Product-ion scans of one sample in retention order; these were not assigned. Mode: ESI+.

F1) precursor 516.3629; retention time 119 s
vs (above 70% of base peak): 516.3652
s (30-70%): 457.2909
m (10-30%): 184.0727; 413.2606
w (below 10%): 71.0894; 86.0988; 104.1086; 125.0000; 131.0020; 161.0174; 166.0604; 327.2898; 333.2997; 457.2332; 457.3274; 492.3486; 510.3464; 510.3649; 514.7231

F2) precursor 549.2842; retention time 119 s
vs (above 70% of base peak): 59.0651
s (30-70%): 184.0723; 490.2358; 490.2570
m (10-30%): 104.1068; 435.1732; 547.6149
w (below 10%): 183.0475; 492.2751; 493.2129

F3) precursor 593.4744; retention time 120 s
vs (above 70% of base peak): 575.4679; 593.4722
s (30-70%): 533.3451; 557.4612
m (10-30%): 104.1104; 195.0334; 279.2331; 389.3351; 435.3529; 558.4736
w (below 10%): 83.0896; 109.1001; 123.1179; 139.1150; 151.1577; 187.1428; 207.9910; 277.2069; 295.2357; 305.2482; 313.2480; 327.2906; 415.3587; 427.3692; 461.3582; 477.2898; 489.1612; 491.2271; 529.4639; 539.4394; 557.4392; 558.4424; 575.3475; 575.5048; 576.1174; 576.4764

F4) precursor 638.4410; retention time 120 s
vs (above 70% of base peak): 638.4365
m (10-30%): 184.0735; 492.2683
w (below 10%): 104.1092; 184.0939; 541.3184; 548.3123; 594.3120

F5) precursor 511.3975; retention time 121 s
vs (above 70% of base peak): 184.0735
s (30-70%): 493.3491
m (10-30%): 104.1084; 185.0763
w (below 10%): 86.0983; 105.1113; 125.0002; 166.0625; 258.1110; 327.2898; 328.2928; 434.2758; 509.7434

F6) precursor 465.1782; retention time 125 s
vs (above 70% of base peak): 465.1832
s (30-70%): 213.0530; 259.0141
w (below 10%): 83.0495; 83.0595; 113.0010; 117.0093; 129.0112; 147.0243; 159.0185; 165.0324; 195.0383; 207.0318; 217.0243; 223.1684; 224.1694; 229.0053; 259.0409; 283.0456; 289.2209; 373.0991; 409.1176; 447.1758; 447.3535; 448.3446; 448.3894

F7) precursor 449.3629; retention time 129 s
vs (above 70% of base peak): 449.3598
s (30-70%): 195.0372; 403.3507; 413.3453; 431.3512
m (10-30%): 116.9682; 255.0038; 330.9325; 337.0370; 393.0787; 433.1616
w (below 10%): 85.0995; 131.0878; 147.1160; 170.9092; 221.1490; 261.2627; 277.2155; 319.2621; 321.0231; 333.2821; 388.9807; 389.3486; 393.1258; 395.3300; 431.0211

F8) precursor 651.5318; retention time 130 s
vs (above 70% of base peak): 184.0737; 651.5297
m (10-30%): 185.0752; 457.3829
w (below 10%): 59.0639; 59.0708; 125.0035; 162.9502; 447.2148; 506.2946; 562.3262; 591.2916; 591.3225; 593.4838; 649.3535

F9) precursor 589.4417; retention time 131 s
vs (above 70% of base peak): 589.4447
s (30-70%): 395.0745
m (10-30%): 201.0444
w (below 10%): 59.0743; 100.1136; 101.0711; 101.1203; 104.1060; 133.1130; 184.0704; 195.0358; 232.9781; 309.1972; 317.2088; 337.2404; 339.2477; 427.0097; 434.1722; 507.2077; 511.3161; 529.1917; 529.2054; 529.3199; 548.2642; 553.2017; 553.4091; 571.4381; 571.4634; 587.5521

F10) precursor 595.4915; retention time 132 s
vs (above 70% of base peak): 401.1932; 577.4816
s (30-70%): 559.4764; 595.4904
m (10-30%): 279.2278; 405.3784; 535.1880
w (below 10%): 121.1017; 139.1097; 185.1236; 197.1569; 259.2091; 263.2383; 277.2168; 281.2392; 289.0684; 293.2460; 375.3623; 389.3634; 391.3636; 393.3595; 401.3360; 417.3307; 435.3441; 447.3713; 463.3747; 463.3991; 465.1584; 505.4576; 523.4757; 535.2822; 535.3092; 535.3671; 541.4669; 546.3436; 575.6761

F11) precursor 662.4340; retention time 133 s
vs (above 70% of base peak): 662.4352
s (30-70%): 184.0735
w (below 10%): 185.0756; 195.0359; 602.1530; 644.2960

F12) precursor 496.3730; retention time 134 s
vs (above 70% of base peak): 184.0734; 496.3705
s (30-70%): 478.3320
m (10-30%): 184.0918; 238.9984; 411.1708; 411.1872; 455.1994
w (below 10%): 86.0985; 104.1093; 104.1190; 125.0022; 217.0146; 217.0234

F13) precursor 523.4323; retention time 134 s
vs (above 70% of base peak): 505.4276; 523.4390
m (10-30%): 184.0717; 445.1606; 463.1720; 469.3929; 487.4232
w (below 10%): 83.0528; 97.1050; 115.0360; 125.0030; 135.0847; 146.8655; 147.1161; 185.0762; 189.1634; 206.9320; 295.1995; 329.1756; 329.2140; 445.1850; 469.4177; 487.4326

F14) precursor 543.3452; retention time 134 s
vs (above 70% of base peak): 543.3467
m (10-30%): 483.1831
w (below 10%): 184.0752; 217.0171; 240.1034; 341.2967; 341.3272; 373.1914; 506.2851

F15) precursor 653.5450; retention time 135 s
vs (above 70% of base peak): 653.5431
s (30-70%): 552.4346; 593.4094
m (10-30%): 59.0645; 184.0730; 295.1917; 296.2010; 459.3442; 551.4355; 611.4098; 612.4060; 635.4527
w (below 10%): 59.0812; 146.9852; 185.0740; 186.0779; 217.0187; 314.1977; 336.2177; 337.2233; 355.2099; 355.2461; 431.1071; 547.3423; 552.4651; 593.2047; 593.2391; 593.3577; 609.3961; 609.4204; 612.4555; 612.4904; 633.4312; 635.4075; 635.4290; 636.4186

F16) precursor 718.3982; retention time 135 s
vs (above 70% of base peak): 524.3686
m (10-30%): 184.0739; 718.3992
w (below 10%): 461.9734; 506.3613; 524.7757; 547.3588; 655.4388; 658.1827; 658.2235; 658.3259

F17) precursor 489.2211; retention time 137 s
vs (above 70% of base peak): 489.2217
s (30-70%): 232.9844; 294.9950
w (below 10%): 148.8896; 250.9937; 377.0953; 433.1571

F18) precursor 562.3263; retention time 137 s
vs (above 70% of base peak): 306.0114; 503.2635
s (30-70%): 503.2382
m (10-30%): 521.2389

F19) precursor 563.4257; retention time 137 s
vs (above 70% of base peak): 563.4305
m (10-30%): 339.2520
w (below 10%): 59.0681; 283.1872; 283.2041; 503.2398; 503.3085; 504.2601; 521.2164; 527.4228; 545.3975; 545.4297

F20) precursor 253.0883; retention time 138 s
vs (above 70% of base peak): 116.9687; 195.0366
s (30-70%): 59.0648
w (below 10%): 60.0114; 88.9382; 114.9522; 134.9794; 152.9892; 253.0897

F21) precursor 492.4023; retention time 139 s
vs (above 70% of base peak): 475.3753; 492.4017
s (30-70%): 251.2000; 439.3516; 475.3922
m (10-30%): 196.0355; 361.3085; 411.0898; 457.1685; 457.3566
w (below 10%): 81.0729; 137.1294; 195.0611; 295.1925; 399.0492

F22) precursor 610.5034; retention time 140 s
vs (above 70% of base peak): 575.4666; 593.4779
s (30-70%): 184.0736; 279.2314
m (10-30%): 277.2157; 313.2340; 355.0704; 403.3528; 416.2118; 490.2274; 557.4601; 610.4975
w (below 10%): 86.0979; 97.1043; 149.1346; 266.9963; 281.0452; 295.2204; 297.2549; 310.9980; 354.2260; 373.3429; 421.3718; 459.2218; 489.2166; 510.7647; 524.3576; 539.4476; 550.4194; 557.4347; 562.3201; 574.4544; 580.3055; 593.3923; 608.4148; 608.4635

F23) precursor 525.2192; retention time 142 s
vs (above 70% of base peak): 184.0734
s (30-70%): 507.3627
m (10-30%): 104.1086; 185.0773; 506.3603
w (below 10%): 86.0984; 105.1118; 124.9999; 166.0628; 258.1081; 341.3032; 342.3087; 522.7190; 523.7110

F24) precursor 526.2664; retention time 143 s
vs (above 70% of base peak): 184.0740; 508.3664
s (30-70%): 104.1073; 185.0791; 507.3657
m (10-30%): 124.9986; 186.0786
w (below 10%): 86.0978; 105.1112; 184.0993; 185.0994; 524.7048; 524.7307

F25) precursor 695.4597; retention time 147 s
vs (above 70% of base peak): 554.3364
s (30-70%): 695.4660
m (10-30%): 104.1079; 580.5364; 605.1965
w (below 10%): 184.0737; 203.0089; 262.0826; 384.1819; 447.2206; 459.2265; 487.2762; 502.7882; 524.7960; 546.3496; 562.3121; 579.5319; 617.1921; 635.2115; 635.2728; 635.3452; 635.4514; 657.3387; 664.2656; 664.3072

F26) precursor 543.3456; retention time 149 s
vs (above 70% of base peak): 543.3475
m (10-30%): 104.1067; 506.3577; 513.8096
w (below 10%): 86.0960; 373.2009; 447.2693; 459.2124; 502.1561

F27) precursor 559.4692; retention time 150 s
vs (above 70% of base peak): 559.4717
m (10-30%): 499.2666
w (below 10%): 127.1117; 161.1345; 217.0181; 277.2271; 303.2308; 341.3128; 379.1405; 487.2715; 499.2483; 541.3541; 541.4637; 542.1897; 542.2116

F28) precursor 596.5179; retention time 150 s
vs (above 70% of base peak): 578.4882
s (30-70%): 402.2014; 406.3756; 560.4734
m (10-30%): 316.2337; 376.3616; 392.3603; 401.1941; 422.3708; 435.3516; 436.3543; 542.4678; 561.4887
w (below 10%): 69.0776; 95.0853; 107.0865; 122.1038; 123.1191; 167.1113; 170.1272; 185.1158; 195.1397; 263.2672; 277.2189; 279.2353; 280.2324; 322.2852; 375.3541; 376.3906; 404.3613; 418.3380; 478.3889; 536.3115; 555.3329; 561.4412; 578.3793

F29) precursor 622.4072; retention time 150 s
vs (above 70% of base peak): 622.4040
s (30-70%): 184.0729
m (10-30%): 459.2189; 506.2955; 562.3211
w (below 10%): 86.0967; 86.1032; 104.1085; 125.0001; 162.9490; 184.0886; 232.9834; 278.0850; 324.9078; 427.0033; 447.2114; 459.2426; 563.3178; 580.3078; 620.3969

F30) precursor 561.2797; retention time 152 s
vs (above 70% of base peak): 561.2855
s (30-70%): 459.2181; 520.2679
m (10-30%): 59.0651; 477.2232
w (below 10%): 367.2440; 477.2432; 479.1937; 479.2113; 501.2673

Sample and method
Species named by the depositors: Homo sapiens/Rattus norvegicus
Study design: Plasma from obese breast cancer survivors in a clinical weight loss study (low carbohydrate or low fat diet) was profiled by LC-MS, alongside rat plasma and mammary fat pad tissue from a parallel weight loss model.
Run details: method: QTOF positive mode
Dataset: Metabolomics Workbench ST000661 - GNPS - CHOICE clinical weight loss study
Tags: Metabolomics Workbench, ST000661, MS analysis
MassIVE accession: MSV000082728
